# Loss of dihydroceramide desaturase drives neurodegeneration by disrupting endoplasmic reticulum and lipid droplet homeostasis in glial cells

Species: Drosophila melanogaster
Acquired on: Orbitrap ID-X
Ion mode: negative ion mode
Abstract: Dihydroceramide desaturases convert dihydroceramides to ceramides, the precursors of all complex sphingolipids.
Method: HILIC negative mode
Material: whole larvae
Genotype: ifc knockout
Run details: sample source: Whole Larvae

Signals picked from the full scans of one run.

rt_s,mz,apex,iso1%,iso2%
304,76.970,7.8e4,-,-
304,164.043,4.8e4,-,-
304,523.251,2.3e4,-,-
304,136.077,2.2e4,-,-
305,99.020,7.2e4,-,-
305,173.488,3.5e4,-,-
305,196.054,1.8e4,-,-
305,341.171,1.8e5,14,-
305,128.035,1.8e5,-,-
305,522.248,9.4e4,-,-
305,107.050,3.6e4,-,-
305,222.098,3.0e4,-,-
305,391.155,3.0e4,-,-
305,180.056,2.5e4,-,-
305,172.958,1.6e4,-,-
305,155.002,1.4e4,-,-
306,180.059,3.9e4,-,-
306,96.970,1.6e4,-,-
306,101.024,1.0e5,-,-
307,130.087,1.7e5,-,-
307,178.051,1.4e5,-,-
307,180.073,9.3e4,-,-
307,76.970,7.2e4,-,-
307,180.074,5.9e4,-,-
307,241.012,1.7e4,-,-
307,116.072,1.2e5,-,-
307,88.040,1.1e5,-,-
307,74.025,3.9e4,-,-
307,98.025,3.2e4,-,-
307,523.252,2.2e4,26,-
307,73.029,1.4e4,-,-
307,157.052,2.3e4,-,-
307,360.130,1.6e4,-,-
308,146.082,1.2e5,-,-
308,187.109,5.4e4,9,-
308,346.056,1.5e4,-,-
308,160.062,1.3e4,-,-
308,166.034,1.2e4,-,-
308,101.024,1.0e5,-,-
309,98.025,2.9e4,-,-
309,145.051,2.4e4,-,-
309,363.149,1.2e4,-,-
309,204.034,2.2e4,-,-
309,346.056,1.8e4,-,-
309,165.042,1.6e4,-,-
310,137.024,1.0e5,7,-
310,130.041,1.8e4,-,-
310,88.040,1.0e5,-,-
310,203.067,1.3e4,-,-
311,137.024,9.9e4,-,-
311,83.025,6.4e4,-,-
311,74.025,3.5e4,-,-
312,130.087,1.5e5,-,-
312,121.041,3.1e4,-,-
312,163.061,2.8e4,-,-
312,302.136,2.0e4,-,-
312,320.092,1.9e4,-,-
312,159.030,1.4e4,-,-
312,346.117,1.4e4,-,-
312,217.049,3.1e4,-,-
312,157.052,2.2e4,-,-
312,299.077,2.1e4,-,-
313,161.046,1.8e5,-,-
313,91.030,6.9e4,8,-
313,182.075,5.1e4,20,-
313,112.986,2.5e4,-,-
313,371.136,1.1e5,12,-
313,97.041,6.6e4,-,-
313,370.140,2.3e4,-,-
313,114.020,1.5e4,-,-
314,399.132,1.4e4,-,-
314,97.041,6.0e4,-,-
314,119.025,4.4e4,-,-
315,112.052,6.6e4,-,-
315,141.021,5.7e4,-,-
315,90.010,4.5e4,5,-
315,116.025,3.4e4,-,-
315,217.119,3.1e4,10,-
315,114.936,3.0e4,-,-
315,122.878,2.6e4,-,-
315,157.052,2.0e4,15,-
315,350.048,1.1e5,11,8
315,91.022,1.1e5,-,-
315,102.056,3.6e4,-,-
315,296.942,1.9e4,-,-
315,159.031,1.9e4,-,-
315,285.046,1.8e4,-,-
315,253.093,1.5e4,-,-
315,225.017,1.4e4,-,-
316,103.040,3.5e4,-,-
316,130.041,1.8e4,-,-
316,363.022,1.3e4,-,-
316,76.970,6.7e4,-,-
317,288.120,1.3e4,-,-
319,175.025,7.0e4,-,-
319,95.980,3.7e4,-,-
319,167.021,1.3e4,-,-
320,369.120,1.2e5,9,-
320,352.064,3.8e4,-,-
320,92.025,3.4e4,-,-
320,368.124,2.7e4,-,-
320,283.030,1.8e4,-,-
320,245.114,1.5e4,-,-
320,397.116,1.4e4,22,-
320,99.020,6.6e4,-,-
320,141.021,5.9e4,-,-
321,91.030,6.3e4,-,-
321,125.024,3.6e4,-,-
322,131.035,1.3e5,-,-
322,119.035,1.2e5,-,-
322,360.129,7.9e4,15,-
322,166.054,5.7e4,-,-
322,130.041,1.7e4,-,-
322,427.126,1.2e4,-,-
322,366.108,1.2e5,-,-
322,239.077,8.3e4,10,-
322,547.171,4.5e4,21,-
322,114.936,3.2e4,-,-
322,141.017,1.8e4,-,-
322,79.957,1.6e4,-,-
322,369.109,1.2e4,-,-
323,87.009,1.2e5,-,-
323,309.109,6.0e4,15,-
323,85.030,4.8e4,-,-
323,83.014,1.6e4,-,-
323,271.004,1.5e4,-,-
324,125.007,2.3e4,-,-
324,106.981,1.3e4,-,-
324,128.035,1.6e5,-,-
324,116.072,8.0e4,-,-
324,147.030,7.1e4,-,-
324,368.108,5.6e4,-,-
324,304.071,4.9e4,8,-
324,119.025,4.2e4,-,-
324,149.045,3.8e4,-,-
324,249.022,3.6e4,-,-
324,79.957,3.0e4,-,-
324,121.041,2.5e4,9,-
325,168.043,3.9e4,-,-
325,114.936,3.6e4,-,-
325,83.014,2.4e4,-,-
325,125.004,1.2e4,-,-
326,116.072,8.4e4,-,-
326,99.020,6.4e4,-,-
326,125.024,5.0e4,-,-
326,102.028,2.9e4,-,-
327,87.009,1.2e5,4,-
327,85.030,5.0e4,5,-
328,99.020,6.6e4,-,-
329,130.087,1.3e5,-,-
329,91.022,1.0e5,-,-
329,141.021,5.0e4,-,-
329,547.171,4.5e4,20,6
330,128.035,1.7e5,-,-
330,145.051,8.5e4,9,-
330,97.041,6.3e4,-,-
330,112.052,6.3e4,-,-
330,83.025,5.6e4,-,-
330,242.052,2.8e4,-,-
330,116.035,1.8e4,-,-
330,348.106,1.7e4,-,-
330,546.173,1.2e4,-,-
330,130.087,1.2e5,-,-
330,145.051,8.2e4,9,-
331,207.051,9.0e4,-,-
331,121.041,3.0e4,-,-
331,173.488,2.3e4,-,-
331,173.093,2.0e4,-,-
331,91.022,9.8e4,-,-
331,99.020,6.5e4,-,-
331,125.900,2.1e4,-,-
332,91.030,5.6e4,-,-
332,88.040,1.4e5,-,-
332,112.052,5.6e4,8,-
332,141.021,5.6e4,-,-
332,471.071,4.3e4,-,-
332,306.100,2.1e4,-,-
332,346.042,1.9e4,-,-
333,240.052,4.0e4,-,-
333,307.115,2.5e4,-,-
333,597.156,1.9e4,-,-
333,233.022,1.6e4,-,-
333,253.218,1.4e4,-,-
333,124.040,1.3e4,-,-
333,119.054,1.2e5,14,-
333,98.025,3.9e4,-,-
333,114.936,3.8e4,-,-
333,346.042,3.4e4,-,-
334,91.022,1.0e5,-,-
334,83.025,5.7e4,-,-
334,202.088,1.3e4,-,-
335,160.061,2.9e4,-,-
335,597.157,2.5e4,26,-
335,157.052,2.1e4,-,-
335,159.031,1.8e4,-,-
335,596.120,1.3e4,-,-
335,175.025,9.3e4,-,-
335,116.072,9.0e4,-,-
335,141.021,5.9e4,-,-
335,123.902,5.4e4,-,-
335,90.010,4.0e4,-,-
335,171.078,2.7e4,-,-
335,96.970,2.0e4,-,-
335,125.899,2.0e4,-,-
335,116.035,1.9e4,-,-
335,96.960,1.6e4,-,-
335,250.059,1.4e4,-,-
336,74.025,1.8e5,-,-
336,130.087,1.5e5,-,-
336,119.025,4.4e4,-,-
336,141.031,2.4e4,-,-
336,202.070,2.1e4,-,-
336,167.021,1.3e4,-,-
336,250.093,6.7e4,-,-
336,103.040,4.0e4,-,-
336,281.249,2.8e4,22,-
336,130.041,2.2e4,-,-
336,115.076,2.0e4,-,-
336,181.052,1.2e4,-,-
337,249.055,1.4e5,-,-
337,76.970,8.2e4,-,-
337,116.072,7.9e4,-,-
337,173.489,2.6e4,-,-
337,99.020,7.5e4,-,-
337,225.186,2.2e4,19,-
337,693.121,1.5e5,21,5
337,91.022,1.2e5,-,-
337,347.052,8.1e4,-,-
337,222.062,5.2e4,-,-
337,149.045,4.7e4,-,-
337,95.980,3.9e4,-,-
337,424.033,3.2e4,-,-
337,534.107,1.6e4,-,-
337,118.053,1.4e4,-,-
337,133.041,1.3e4,-,-
338,88.041,1.2e5,-,-
338,180.059,7.4e4,-,-
338,87.009,6.9e4,-,-
338,286.105,4.5e4,17,-
338,359.119,3.8e4,13,-
338,688.174,3.0e4,34,-
338,96.977,2.7e4,-,-
338,547.171,2.4e4,-,-
338,341.108,1.9e4,-,-
339,83.025,5.4e4,-,-
339,121.041,2.7e4,-,-
339,110.940,2.9e4,-,-
339,144.067,1.4e4,-,-
339,346.073,1.4e4,-,-
339,123.020,1.3e4,-,-
340,124.007,1.7e5,-,-
340,85.030,5.6e4,-,-
340,119.025,3.5e4,-,-
340,346.070,2.0e4,-,-
340,188.056,1.2e5,9,-
340,309.109,2.6e4,-,-
340,134.048,2.6e4,-,-
340,688.175,1.7e4,32,-
341,149.045,5.7e4,-,-
341,181.060,1.5e4,-,-
341,130.041,1.5e4,-,-
341,96.970,1.4e4,-,-
341,97.041,5.5e4,-,-
342,107.035,1.9e4,-,-
342,75.009,1.4e4,-,-
342,293.099,8.9e4,10,-
342,99.009,3.2e4,-,-
342,203.067,3.1e4,-,-
342,83.014,2.1e4,-,-
342,153.017,1.3e4,-,-
343,87.009,1.3e5,4,-
343,257.078,1.7e4,-,-
343,326.109,1.6e4,-,-
343,171.006,1.3e4,-,-
343,125.024,6.6e4,-,-
343,95.014,5.0e4,5,-
343,115.040,1.5e4,-,-
343,97.030,1.5e4,-,-
344,653.140,1.2e4,-,-
344,131.046,3.1e4,-,-
345,366.109,1.3e4,-,-
346,116.072,5.7e4,-,-
346,168.028,5.7e4,-,-
346,99.020,4.9e4,-,-
346,147.043,4.2e4,-,-
346,114.936,2.5e4,-,-
346,187.025,2.3e4,-,-
346,488.164,1.7e4,-,-
346,71.015,1.4e4,-,-
346,89.025,1.2e4,-,-
347,315.081,5.2e4,12,-
347,653.142,2.4e4,-,-
348,118.051,1.5e5,-,-
348,123.902,3.7e4,-,-
349,146.042,8.2e4,8,-
349,146.032,1.3e4,-,-
349,99.009,1.1e5,5,-
349,91.030,4.3e4,-,-
349,173.488,2.7e4,-,-
350,153.036,2.9e4,-,-
350,153.532,1.4e4,-,-
350,328.058,2.6e4,-,-
350,231.062,1.3e4,-,-
350,635.144,1.2e4,-,-
351,613.162,8.2e4,25,-
351,129.039,7.2e4,-,-
351,664.120,5.2e4,24,12
351,283.104,4.7e4,-,-
351,288.066,1.7e4,-,-
351,665.121,1.2e4,49,-
351,272.089,4.6e4,-,-
351,328.059,3.0e4,-,-
351,189.088,3.0e4,-,-
351,331.555,1.7e4,-,-
351,614.163,1.5e4,-,-
352,76.970,5.1e4,-,-
352,307.074,1.9e4,-,-
352,362.994,1.6e4,-,-
352,261.073,1.6e4,-,-
352,347.059,1.5e4,-,-
352,83.025,4.4e4,-,-
353,89.044,1.3e5,13,-
353,146.054,1.3e4,-,-
354,89.044,1.4e5,12,-
354,91.030,4.7e4,-,-
355,358.032,1.3e5,12,-
355,95.980,2.8e4,-,-
355,359.036,1.4e4,-,-
355,323.097,2.7e4,16,-
355,173.489,2.7e4,-,-
355,362.994,2.6e4,-,-
355,518.066,1.6e4,-,-
355,358.033,1.2e5,13,-
355,130.087,1.1e5,-,-
355,99.009,6.0e4,-,-
355,130.051,5.3e4,-,-
355,215.033,5.1e4,-,-
355,156.066,3.7e4,-,-
355,112.040,3.3e4,-,-
355,175.025,2.3e4,-,-
355,94.049,2.0e4,-,-
355,309.132,1.8e4,-,-
356,521.121,6.8e4,26,-
356,402.005,1.8e4,-,-
356,118.023,1.1e5,-,-
357,155.059,9.6e4,-,-
357,323.098,1.7e4,-,-
357,137.036,1.0e5,-,-
357,136.052,6.4e4,-,-
358,118.041,4.7e4,-,-
358,331.113,2.2e4,16,-
359,132.030,8.5e4,-,-
359,108.057,2.7e4,-,-
359,365.051,1.5e4,-,-
359,403.149,1.3e4,-,-
359,110.072,1.9e5,6,-
359,116.072,5.2e4,-,-
359,256.096,1.6e4,-,-
359,146.050,1.4e4,-,-
360,91.022,9.2e4,-,-
360,76.970,4.8e4,-,-
360,411.166,3.2e4,-,-
360,102.056,9.6e4,-,-
360,73.030,7.0e4,-,-
360,176.044,5.5e4,8,-
360,197.022,1.3e4,-,-
360,243.099,1.3e4,-,-
360,81.046,1.2e4,-,-
361,101.024,5.0e4,-,-
361,365.050,1.5e4,-,-
362,154.066,3.4e4,-,-
362,110.940,1.7e4,-,-
362,154.068,1.5e4,-,-
362,145.062,8.2e4,-,-
362,73.029,5.2e4,-,-
363,91.022,9.6e4,-,-
363,99.020,6.0e4,4,-
363,91.030,5.4e4,9,-
363,95.980,2.8e4,-,-
363,96.977,1.8e4,-,-
363,74.025,3.1e4,-,-
363,173.009,1.6e4,-,-
364,247.094,2.4e4,13,-
364,130.041,1.3e4,-,-
365,118.051,6.4e4,-,-
366,114.056,1.8e5,-,-
366,196.062,6.3e4,-,-
366,145.057,2.2e4,-,-
366,145.065,2.1e4,-,-
366,189.052,1.5e4,-,-
366,540.055,1.4e4,-,-
367,114.020,6.1e4,4,-
367,78.959,3.8e4,-,-
367,167.044,3.8e4,-,-
367,817.175,1.2e4,40,-
367,662.103,1.3e5,-,-
367,147.030,6.1e4,-,-
367,160.061,1.7e4,-,-
368,93.046,6.1e4,-,-
369,95.025,2.2e4,-,-
